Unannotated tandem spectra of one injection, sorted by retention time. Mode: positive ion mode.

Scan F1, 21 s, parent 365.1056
365.1020 Th / 999
203.0526 Th / 290
215.0143 Th / 161
171.0264 Th / 84
185.0395 Th / 80
277.0531 Th / 50
160.0722 Th / 42
327.0182 Th / 39
159.0233 Th / 33
208.0219 Th / 29
231.0466 Th / 27
296.0596 Th / 27
175.0329 Th / 25
322.1270 Th / 25

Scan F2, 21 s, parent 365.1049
365.1073 Th / 999
203.0533 Th / 352
185.0381 Th / 113
171.0279 Th / 105
363.1072 Th / 103
338.1127 Th / 87
144.0185 Th / 81
215.0170 Th / 81
341.0387 Th / 81
172.9425 Th / 79
186.9895 Th / 73
244.9910 Th / 73
277.1942 Th / 67
184.9994 Th / 65

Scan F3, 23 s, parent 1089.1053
168.1015 Th / 999
150.0908 Th / 746
169.1043 Th / 100
151.0929 Th / 66
365.1084 Th / 25
135.0699 Th / 20
170.1030 Th / 17
289.0887 Th / 14

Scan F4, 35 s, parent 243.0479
243.0469 Th / 999
213.0556 Th / 344
173.0580 Th / 243
189.0545 Th / 192
188.0431 Th / 188
103.0614 Th / 151
178.9814 Th / 137
226.9575 Th / 133
177.0453 Th / 124
162.9672 Th / 119
131.0502 Th / 115
187.0186 Th / 115
217.1156 Th / 115
203.0123 Th / 110

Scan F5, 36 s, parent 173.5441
171.0412 Th / 999
162.0359 Th / 368
128.0240 Th / 122
150.0121 Th / 122
97.0345 Th / 71
115.0078 Th / 65
171.0002 Th / 65
116.9840 Th / 61
158.9998 Th / 51
105.0210 Th / 47
161.0134 Th / 44
124.9907 Th / 42
162.1255 Th / 41
148.0434 Th / 34

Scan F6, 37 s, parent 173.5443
171.0408 Th / 999
162.0362 Th / 158
163.0395 Th / 68
128.0231 Th / 61
158.9994 Th / 56
121.0400 Th / 47
104.0100 Th / 38
110.0081 Th / 35
139.0288 Th / 35
137.0236 Th / 34
161.0422 Th / 32
170.9481 Th / 30
144.1053 Th / 29
98.9774 Th / 27

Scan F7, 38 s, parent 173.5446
171.0422 Th / 999
137.0308 Th / 134
162.0349 Th / 131
150.0125 Th / 115
172.0429 Th / 94
158.9961 Th / 90
143.0011 Th / 60
90.0174 Th / 48
116.0398 Th / 48
124.0276 Th / 44
141.0310 Th / 44
85.9651 Th / 43
81.0336 Th / 40
128.0275 Th / 40

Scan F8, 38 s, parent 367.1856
367.1881 Th / 999
322.1275 Th / 159
275.0216 Th / 142
160.0760 Th / 133
234.9892 Th / 84
365.1330 Th / 76
321.0267 Th / 61
216.9695 Th / 43
323.1294 Th / 43
299.0384 Th / 39
337.0279 Th / 38
271.0577 Th / 36
121.0251 Th / 31
286.0621 Th / 30

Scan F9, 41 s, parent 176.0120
160.0743 Th / 999
156.9733 Th / 712
138.9546 Th / 560
161.0758 Th / 485
147.0482 Th / 439
116.9758 Th / 424
149.0170 Th / 424
158.0037 Th / 424
158.9590 Th / 394
124.9998 Th / 363
166.9853 Th / 363
106.9892 Th / 288
133.0167 Th / 242
154.9313 Th / 242

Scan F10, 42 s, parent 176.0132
166.9895 Th / 999
150.0101 Th / 730
129.0523 Th / 673
162.0219 Th / 673
156.9571 Th / 577
158.0714 Th / 538
106.9918 Th / 519
153.0376 Th / 519
172.9572 Th / 500
131.9685 Th / 480
144.9641 Th / 480
160.0790 Th / 480
165.0405 Th / 480
102.0117 Th / 461

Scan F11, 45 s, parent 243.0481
201.0534 Th / 999
177.0561 Th / 683
215.0713 Th / 616
214.9310 Th / 583
173.0571 Th / 566
195.0616 Th / 500
157.0063 Th / 483
184.1387 Th / 466
159.0816 Th / 433
179.9703 Th / 433
190.0588 Th / 433
125.9911 Th / 416
152.0579 Th / 416
161.0938 Th / 416

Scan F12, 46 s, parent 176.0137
156.9631 Th / 999
158.0071 Th / 557
125.0005 Th / 491
174.0625 Th / 426
151.9406 Th / 377
158.9657 Th / 344
159.0035 Th / 327
146.9557 Th / 311
166.9834 Th / 311
148.9832 Th / 180

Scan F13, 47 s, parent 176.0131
125.0033 Th / 999
156.9587 Th / 773
142.9994 Th / 483
156.0119 Th / 451
133.9390 Th / 419
149.0610 Th / 419
166.9882 Th / 354
102.9683 Th / 338
103.9949 Th / 338
138.9639 Th / 338
99.0415 Th / 322
143.0231 Th / 322
150.9610 Th / 322
158.0046 Th / 306

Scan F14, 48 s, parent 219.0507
145.0124 Th / 999
219.0467 Th / 257
194.9431 Th / 232
125.9852 Th / 161
130.0752 Th / 151
141.0199 Th / 141
195.9435 Th / 141
109.1051 Th / 131
189.9968 Th / 126
206.0260 Th / 126
103.0384 Th / 121
173.0422 Th / 121
122.9509 Th / 116
170.0241 Th / 116

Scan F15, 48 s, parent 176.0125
124.9993 Th / 999
150.0103 Th / 733
129.0251 Th / 593
165.9916 Th / 515
131.0400 Th / 452
157.0819 Th / 437
116.9765 Th / 406
134.9844 Th / 359
147.0275 Th / 359
152.9469 Th / 359
166.9827 Th / 343
156.9544 Th / 296
162.9703 Th / 296
138.9572 Th / 250

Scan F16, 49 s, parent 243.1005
243.1031 Th / 999
189.0545 Th / 221
131.0489 Th / 187
156.0268 Th / 187
132.0188 Th / 162
159.0420 Th / 162
204.9533 Th / 158
115.0500 Th / 146
217.0568 Th / 142
196.9241 Th / 137
161.0604 Th / 125
145.0313 Th / 112
229.0484 Th / 112
211.0094 Th / 108

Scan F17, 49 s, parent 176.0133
176.0107 Th / 999
140.9570 Th / 554
144.0119 Th / 445
135.0178 Th / 432
155.0390 Th / 432
157.0138 Th / 432
152.9640 Th / 405
146.9947 Th / 378
151.9835 Th / 365
151.0724 Th / 351
173.0135 Th / 311
156.9630 Th / 297
138.9588 Th / 270
158.9598 Th / 216

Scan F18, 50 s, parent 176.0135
176.0134 Th / 999
156.9608 Th / 940
152.0205 Th / 843
158.0012 Th / 705
106.9879 Th / 686
152.9536 Th / 529
124.9953 Th / 509
141.0036 Th / 509
138.9519 Th / 451
143.0115 Th / 411
139.9486 Th / 372
170.9624 Th / 333
158.9665 Th / 274

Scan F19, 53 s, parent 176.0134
176.0161 Th / 999
84.9589 Th / 775
156.9764 Th / 449
169.0608 Th / 404
151.9879 Th / 370
158.9435 Th / 348
143.9964 Th / 337
154.0668 Th / 325
164.1566 Th / 314
125.0005 Th / 258
147.9911 Th / 258
150.0122 Th / 258
158.9694 Th / 258
129.0119 Th / 247

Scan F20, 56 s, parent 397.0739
397.0702 Th / 999
291.1884 Th / 99
395.0765 Th / 72
127.0330 Th / 67
181.0872 Th / 67
395.1473 Th / 67
359.0683 Th / 65
256.1209 Th / 63
356.8827 Th / 63
240.9904 Th / 60
131.0499 Th / 58
349.0184 Th / 56
374.8722 Th / 56
97.0258 Th / 54

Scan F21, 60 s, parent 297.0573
297.0602 Th / 999
238.9933 Th / 132
170.0163 Th / 128
175.0411 Th / 128
204.9221 Th / 123
119.0735 Th / 119
281.1288 Th / 119
234.1141 Th / 114
145.1069 Th / 110
212.0826 Th / 110
261.0034 Th / 110
271.0131 Th / 105
278.9037 Th / 87
151.0297 Th / 82

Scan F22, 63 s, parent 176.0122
158.0041 Th / 999
176.0121 Th / 926
149.0186 Th / 291
162.0547 Th / 260
84.9600 Th / 250
102.9704 Th / 250
156.9576 Th / 239
157.0075 Th / 229
88.0116 Th / 218
130.0004 Th / 187
139.1124 Th / 187
140.9308 Th / 187
170.9613 Th / 146
118.0531 Th / 135

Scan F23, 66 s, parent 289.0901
289.0883 Th / 999
229.0859 Th / 368
243.0395 Th / 235
285.0095 Th / 235
264.9093 Th / 153
271.0763 Th / 132
243.0800 Th / 121
131.9747 Th / 118
266.9829 Th / 118
232.0502 Th / 107
272.9226 Th / 107
279.0152 Th / 107
267.0159 Th / 103
201.0461 Th / 100

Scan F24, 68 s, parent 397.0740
397.0765 Th / 999
121.0619 Th / 181
152.1050 Th / 69
258.0202 Th / 58
127.0378 Th / 54
137.0605 Th / 52
353.0817 Th / 50
178.0854 Th / 44
389.0351 Th / 43
215.0204 Th / 42
311.0788 Th / 41
345.0143 Th / 41
323.9647 Th / 37
193.0400 Th / 33

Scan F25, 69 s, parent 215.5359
105.0323 Th / 999
128.0695 Th / 259
98.9754 Th / 225
197.0421 Th / 128
192.0481 Th / 100
170.0368 Th / 97
170.0752 Th / 90
174.9932 Th / 90
182.9901 Th / 90
127.0342 Th / 86
210.9878 Th / 86
168.0612 Th / 80
177.0081 Th / 80
158.9968 Th / 73

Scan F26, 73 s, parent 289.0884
289.0906 Th / 999
229.0914 Th / 274
243.0465 Th / 188
164.1023 Th / 134
264.9113 Th / 117
244.0229 Th / 106
212.0404 Th / 100
147.0492 Th / 97
228.8915 Th / 94
285.0095 Th / 94
112.0584 Th / 91
170.0160 Th / 88
112.0735 Th / 86
224.9845 Th / 86

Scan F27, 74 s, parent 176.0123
149.0600 Th / 999
145.0268 Th / 764
156.9594 Th / 576
176.0147 Th / 482
107.0566 Th / 470
124.0335 Th / 399
151.9315 Th / 212
164.1659 Th / 176
157.9997 Th / 141

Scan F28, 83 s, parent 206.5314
105.0332 Th / 999
178.0509 Th / 364
193.0007 Th / 220
184.9668 Th / 154
83.0502 Th / 140
179.0090 Th / 129
158.9989 Th / 125
180.0514 Th / 121
85.0637 Th / 118
174.9946 Th / 114
185.0260 Th / 114
133.0502 Th / 110
95.0487 Th / 103
146.0570 Th / 103

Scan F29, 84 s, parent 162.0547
162.0520 Th / 999
144.0771 Th / 137
107.0568 Th / 76
120.0408 Th / 59
144.0424 Th / 52
131.0509 Th / 36
135.0524 Th / 32
143.0731 Th / 28

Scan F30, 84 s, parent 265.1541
177.0553 Th / 999
265.1512 Th / 506
145.0289 Th / 310
178.0604 Th / 191
177.0048 Th / 183
248.9947 Th / 174
117.0286 Th / 170
158.0848 Th / 149
248.0849 Th / 136
145.0539 Th / 132
89.0390 Th / 128
127.0765 Th / 128
234.0547 Th / 128
131.0386 Th / 123

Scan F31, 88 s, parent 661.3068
661.3107 Th / 999
177.0538 Th / 268
270.1321 Th / 242
643.2996 Th / 188
644.2979 Th / 134
271.1340 Th / 84
600.3090 Th / 78
599.3013 Th / 70
167.0925 Th / 59
145.0262 Th / 58
269.1030 Th / 54
659.2571 Th / 54
412.2079 Th / 50
252.1183 Th / 45

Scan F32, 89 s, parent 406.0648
177.0540 Th / 999
145.0274 Th / 152
178.0557 Th / 125
199.0359 Th / 98
233.0271 Th / 76
117.0329 Th / 57
287.0418 Th / 47
149.0626 Th / 39
404.1987 Th / 30
399.0721 Th / 24
310.0541 Th / 22
266.9991 Th / 21
404.1273 Th / 19
227.0868 Th / 18

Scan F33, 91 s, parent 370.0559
177.0542 Th / 999
145.0277 Th / 224
178.0561 Th / 119
267.0048 Th / 42
149.0564 Th / 41
215.0178 Th / 41
130.0875 Th / 40
197.0153 Th / 40
177.0256 Th / 39
117.0353 Th / 37
205.0032 Th / 28
147.0376 Th / 26
285.0146 Th / 26
158.9942 Th / 25

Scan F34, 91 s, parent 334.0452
105.0327 Th / 999
297.0602 Th / 337
149.0584 Th / 163
106.0354 Th / 76
215.0247 Th / 55
77.0369 Th / 48
158.9951 Th / 46
171.1401 Th / 45
95.0484 Th / 44
177.0010 Th / 43
197.0139 Th / 41
267.0004 Th / 40
298.0637 Th / 40
172.1369 Th / 40

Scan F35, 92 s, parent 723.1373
409.0742 Th / 999
177.0544 Th / 425
410.0784 Th / 251
233.0273 Th / 247
337.0531 Th / 240
199.0369 Th / 122
145.0278 Th / 72
178.0599 Th / 72
338.0633 Th / 70
411.0781 Th / 39
117.0312 Th / 34
339.0610 Th / 34
179.0600 Th / 34
563.0919 Th / 32

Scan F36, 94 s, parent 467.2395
467.2368 Th / 999
163.0379 Th / 425
160.0770 Th / 277
325.0957 Th / 224
443.0497 Th / 157
161.0766 Th / 136
147.0458 Th / 125
286.1073 Th / 115
301.0615 Th / 106
218.2105 Th / 104
177.0547 Th / 102
451.6536 Th / 99
465.1114 Th / 92
115.0395 Th / 90

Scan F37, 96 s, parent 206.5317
105.0341 Th / 999
193.0041 Th / 244
174.9861 Th / 111
127.0328 Th / 95
123.1178 Th / 92
125.9862 Th / 92
141.0151 Th / 89
182.0484 Th / 86
179.0546 Th / 82
183.0437 Th / 82
195.0801 Th / 82
202.9827 Th / 82
142.9993 Th / 79
155.9334 Th / 79

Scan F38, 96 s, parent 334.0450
105.0330 Th / 999
297.0621 Th / 178
149.0605 Th / 103
106.0354 Th / 69
123.0448 Th / 62
267.0024 Th / 57
279.0518 Th / 49
215.0162 Th / 48
197.0116 Th / 46
147.0276 Th / 42
285.0139 Th / 37
334.0458 Th / 36
160.9933 Th / 28
193.0366 Th / 28

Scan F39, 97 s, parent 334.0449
105.0327 Th / 999
149.0603 Th / 391
297.0604 Th / 327
279.0478 Th / 140
147.0274 Th / 129
298.0639 Th / 119
177.0545 Th / 109
267.0074 Th / 104
197.0034 Th / 86
195.0620 Th / 84
312.0883 Th / 79
317.1210 Th / 78
315.0791 Th / 69
123.0400 Th / 66

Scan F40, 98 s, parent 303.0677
303.0693 Th / 999
285.0549 Th / 146
182.0842 Th / 90
85.0242 Th / 86
216.0504 Th / 73
254.0679 Th / 73
271.1624 Th / 71
161.1333 Th / 65
224.0604 Th / 63
259.0956 Th / 63
284.1697 Th / 63
291.7480 Th / 61
248.0984 Th / 60
294.7123 Th / 60

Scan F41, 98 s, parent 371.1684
147.0438 Th / 999
268.0797 Th / 725
371.1637 Th / 506
177.0572 Th / 465
124.0388 Th / 371
250.0695 Th / 302
178.0564 Th / 286
127.0404 Th / 140
145.0260 Th / 99
110.0730 Th / 88
369.1235 Th / 88
325.0956 Th / 81
232.0577 Th / 80
195.0640 Th / 78

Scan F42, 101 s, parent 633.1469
633.1424 Th / 999
615.1475 Th / 433
177.0519 Th / 377
445.0432 Th / 167
525.1056 Th / 156
616.1383 Th / 139
597.1252 Th / 130
495.1033 Th / 124
543.1149 Th / 123
630.1426 Th / 123
526.1090 Th / 102
630.6266 Th / 102
439.1055 Th / 97
617.2999 Th / 95

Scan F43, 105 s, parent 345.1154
345.1167 Th / 999
177.0535 Th / 62
286.0949 Th / 57
301.1179 Th / 57
249.0199 Th / 54
185.0660 Th / 53
228.1779 Th / 53
137.0228 Th / 51
145.0575 Th / 51
242.1460 Th / 51
244.1543 Th / 51
203.1491 Th / 50
304.1301 Th / 50
343.1387 Th / 48

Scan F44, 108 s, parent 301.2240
149.0947 Th / 999
214.1387 Th / 926
201.1625 Th / 618
261.0176 Th / 618
259.0995 Th / 599
191.0373 Th / 581
203.0185 Th / 581
299.1447 Th / 581
99.0643 Th / 563
177.0100 Th / 563
235.9994 Th / 563
279.0843 Th / 545
280.0464 Th / 545
127.9771 Th / 527

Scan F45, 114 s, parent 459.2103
459.2133 Th / 999
169.0973 Th / 339
457.1645 Th / 232
152.0743 Th / 178
209.0427 Th / 124
210.0477 Th / 105
110.0218 Th / 92
137.0593 Th / 92
232.0847 Th / 90
170.0803 Th / 84
177.0562 Th / 82
325.1101 Th / 81
457.2263 Th / 79
457.0959 Th / 78

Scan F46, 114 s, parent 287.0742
287.0738 Th / 999
207.0653 Th / 212
265.0721 Th / 102
191.0193 Th / 94
265.8174 Th / 66
219.0225 Th / 61
274.0735 Th / 59
229.0776 Th / 51
205.0562 Th / 39
187.0282 Th / 38
213.0408 Th / 37
244.1050 Th / 36
218.0770 Th / 34
193.0370 Th / 33

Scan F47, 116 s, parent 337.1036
337.1035 Th / 999
317.1112 Th / 157
280.0541 Th / 145
303.0729 Th / 140
260.1019 Th / 125
243.0854 Th / 112
317.0580 Th / 110
181.0608 Th / 97
192.9976 Th / 95
291.0389 Th / 90
169.0043 Th / 85
257.0639 Th / 80
287.0747 Th / 80
321.1544 Th / 80

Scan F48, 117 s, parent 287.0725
175.0409 Th / 999
207.0608 Th / 905
229.0893 Th / 576
176.0725 Th / 506
242.0616 Th / 470
183.0371 Th / 458
207.0149 Th / 435
260.0791 Th / 435
114.1010 Th / 364
204.0405 Th / 364
223.0470 Th / 364
254.7474 Th / 341
112.0890 Th / 329
256.0778 Th / 329

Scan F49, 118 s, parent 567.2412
567.2425 Th / 999
481.2026 Th / 753
259.1196 Th / 439
482.2038 Th / 183
439.1844 Th / 169
302.1242 Th / 127
260.1241 Th / 79
337.1090 Th / 69
421.1738 Th / 68
284.1151 Th / 61
277.1268 Th / 60
463.1935 Th / 41
123.1166 Th / 39
177.0559 Th / 37

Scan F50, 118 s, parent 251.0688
206.0809 Th / 999
120.0801 Th / 331
207.0833 Th / 128
188.0675 Th / 107
207.0174 Th / 86
251.0725 Th / 86
235.0766 Th / 84
166.0840 Th / 77
234.9469 Th / 74
146.0625 Th / 66
186.0633 Th / 51
214.0366 Th / 50
234.0919 Th / 47
212.0400 Th / 44

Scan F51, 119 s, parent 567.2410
567.2409 Th / 999
481.2038 Th / 565
439.1826 Th / 258
259.1192 Th / 255
284.1140 Th / 115
337.1147 Th / 110
482.2043 Th / 104
163.1142 Th / 74
483.2220 Th / 73
421.1710 Th / 65
440.1773 Th / 65
177.0540 Th / 61
216.1159 Th / 55
302.1221 Th / 53

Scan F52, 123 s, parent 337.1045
337.1022 Th / 999
177.0570 Th / 135
272.0620 Th / 76
149.0568 Th / 55
278.0377 Th / 55
285.0689 Th / 51
163.0442 Th / 49
177.0854 Th / 47
273.0322 Th / 43
312.9288 Th / 43
258.0951 Th / 41
122.0944 Th / 38
187.0325 Th / 38
196.1407 Th / 38

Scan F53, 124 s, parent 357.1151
357.1179 Th / 999
131.0909 Th / 216
197.1127 Th / 216
355.2812 Th / 202
215.0268 Th / 179
177.0474 Th / 144
355.2354 Th / 130
179.0657 Th / 107
145.0629 Th / 99
223.0175 Th / 96
180.0687 Th / 91
202.0553 Th / 91
139.1103 Th / 85
264.0693 Th / 85

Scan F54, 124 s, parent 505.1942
207.0657 Th / 999
503.2095 Th / 356
369.1131 Th / 199
175.0385 Th / 145
177.0543 Th / 119
208.0638 Th / 112
503.1252 Th / 97
147.0436 Th / 86
85.0278 Th / 82
242.1254 Th / 75
260.1202 Th / 74
176.0477 Th / 63
175.0732 Th / 59
351.1071 Th / 56

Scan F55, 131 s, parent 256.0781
191.0216 Th / 999
177.0050 Th / 739
220.9974 Th / 668
158.9995 Th / 612
207.1385 Th / 598
234.0485 Th / 436
205.0509 Th / 415
213.0743 Th / 380
203.0334 Th / 366
245.0006 Th / 324
147.1181 Th / 317
229.0475 Th / 310
248.0864 Th / 310
236.9513 Th / 295

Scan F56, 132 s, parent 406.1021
406.1044 Th / 999
395.0662 Th / 297
303.0888 Th / 127
359.0363 Th / 127
153.0182 Th / 104
334.0782 Th / 99
309.0039 Th / 93
97.0292 Th / 88
377.0535 Th / 87
177.0556 Th / 79
228.0440 Th / 72
191.9564 Th / 71
378.0621 Th / 71
201.0060 Th / 67

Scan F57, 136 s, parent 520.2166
520.2222 Th / 999
207.0645 Th / 980
175.0383 Th / 437
498.4954 Th / 155
121.0647 Th / 149
206.0425 Th / 118
369.1198 Th / 98
119.0519 Th / 94
207.0362 Th / 92
127.0344 Th / 85
351.1229 Th / 78
259.0838 Th / 72
201.0065 Th / 70
325.1163 Th / 68

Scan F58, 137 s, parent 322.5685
320.0665 Th / 999
311.0612 Th / 847
313.0684 Th / 350
245.0372 Th / 244
257.0481 Th / 169
234.9932 Th / 166
302.0534 Th / 162
133.0365 Th / 152
188.0331 Th / 145
314.0831 Th / 138
134.9989 Th / 127
187.0201 Th / 127
247.0384 Th / 127
284.0936 Th / 127

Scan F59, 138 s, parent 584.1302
584.1297 Th / 999
313.0707 Th / 399
405.0491 Th / 315
565.1531 Th / 304
387.0363 Th / 283
455.0916 Th / 189
314.0702 Th / 172
417.0509 Th / 140
433.1061 Th / 135
388.0447 Th / 125
284.0663 Th / 118
518.1121 Th / 118
489.0610 Th / 112
283.0592 Th / 111

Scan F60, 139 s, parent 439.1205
353.0858 Th / 999
439.1153 Th / 914
437.1454 Th / 445
437.1113 Th / 233
289.0462 Th / 177
437.1898 Th / 177
189.1332 Th / 144
229.0976 Th / 141
407.0564 Th / 128
191.0723 Th / 124
191.1479 Th / 121
437.2253 Th / 121
237.0405 Th / 115
416.9175 Th / 115

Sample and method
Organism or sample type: Citrus sinensis
Instrument: maXis 4G
Preparation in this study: Ethanol extraction of leaf, budwood and root tissue; LC-MS/MS on a Bruker maXis 4G qTOF; ethanol blanks run on plates.
Strain: Hamlin scion
Extract: ethanol
Material: Leaf
Dataset: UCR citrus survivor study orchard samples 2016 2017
